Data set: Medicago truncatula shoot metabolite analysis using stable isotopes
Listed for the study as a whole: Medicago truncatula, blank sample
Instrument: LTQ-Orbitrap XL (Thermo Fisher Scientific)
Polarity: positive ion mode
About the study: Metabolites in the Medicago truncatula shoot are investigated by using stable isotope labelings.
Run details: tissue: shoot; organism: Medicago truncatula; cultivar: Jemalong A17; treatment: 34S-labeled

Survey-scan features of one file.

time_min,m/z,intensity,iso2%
11.05,309.079,4.8e5,-
11.05,308.081,2.1e5,-
11.08,293.054,4.3e5,-
11.11,362.133,1.1e5,-
11.14,107.070,4.2e5,-
11.14,258.086,2.8e5,-
11.21,307.079,4.2e5,-
11.21,559.221,3.8e5,-
11.21,154.039,3.1e5,-
11.21,353.075,2.1e5,-
11.21,288.096,1.0e5,-
11.34,171.992,1.2e5,-
11.37,125.986,3.5e5,-
11.37,219.134,1.1e5,-
11.44,132.102,2.1e5,-
11.55,322.106,4.3e5,5
11.55,346.084,1.3e5,-
11.55,283.139,1.0e5,-
11.62,173.140,2.1e5,-
11.69,494.187,1.4e5,-
11.73,221.092,6.7e5,2
11.73,189.123,1.1e5,-
11.76,229.154,3.2e5,-
11.79,176.055,2.4e5,-
11.79,139.050,1.5e5,-
11.83,317.084,3.7e5,-
11.83,170.081,1.8e5,-
11.83,166.072,1.8e5,-
11.83,326.144,1.8e5,-
11.83,295.102,1.7e5,-
11.83,247.129,1.3e5,-
11.83,187.541,1.0e5,-
11.86,233.149,1.3e5,-
11.89,245.077,3.4e5,-
11.89,113.034,2.4e5,-
11.89,190.071,2.3e5,-
11.89,426.197,1.2e5,-
11.89,242.161,9.9e4,-
11.92,502.249,6.0e5,-
11.92,391.284,5.8e5,-
11.92,393.136,5.1e5,-
11.92,163.060,3.9e5,-
11.92,132.104,3.2e5,-
11.92,205.054,1.8e5,-
11.92,132.105,1.4e5,-
11.92,297.058,1.3e5,-
11.92,453.157,1.1e5,-
11.92,132.108,1.0e5,-
11.92,319.150,9.9e4,-
11.92,132.106,9.7e4,-
11.96,145.049,3.2e5,-
11.96,160.042,1.5e5,-
11.99,158.081,6.1e5,-
11.99,180.063,3.1e5,-
11.99,266.095,3.0e5,-
11.99,251.049,1.6e5,-
11.99,132.100,1.4e5,-
11.99,767.245,1.2e5,-
11.99,382.207,1.1e5,-
11.99,784.271,1.1e5,-
12.03,269.160,3.9e5,-
12.03,273.094,3.3e5,-
12.03,268.139,2.1e5,-
12.03,267.145,1.6e5,-
12.03,296.170,1.5e5,-
12.07,195.088,4.6e5,-
12.07,431.213,1.3e5,-
12.10,328.125,3.9e5,-
12.10,193.131,3.5e5,-
12.10,102.055,3.0e5,-
12.10,260.160,1.4e5,-
12.13,332.134,5.8e5,-
12.13,284.134,2.4e5,-
12.13,346.054,2.0e5,-
12.13,289.089,1.4e5,-
12.16,188.055,5.9e5,-
12.16,629.170,2.6e5,-
12.16,342.116,2.0e5,-
12.16,210.037,1.7e5,-
12.16,247.129,1.6e5,-
12.16,314.091,1.4e5,-
12.16,335.060,1.3e5,-
12.16,170.045,1.1e5,-
12.20,131.129,1.0e5,-
12.22,393.136,1.3e5,-
12.25,165.054,3.5e5,-
12.25,239.112,2.6e5,-
12.25,233.149,2.3e5,-
12.25,261.094,2.1e5,-
12.25,284.170,1.3e5,-
12.25,256.139,1.3e5,-
12.25,136.076,1.2e5,-
12.28,102.034,1.8e5,-
12.28,301.103,1.2e5,-
12.28,288.203,1.1e5,-
12.32,297.058,5.4e5,-
12.32,275.076,5.1e5,-
12.32,320.134,2.3e5,-
12.32,113.023,1.6e5,-
12.32,645.182,1.1e5,-
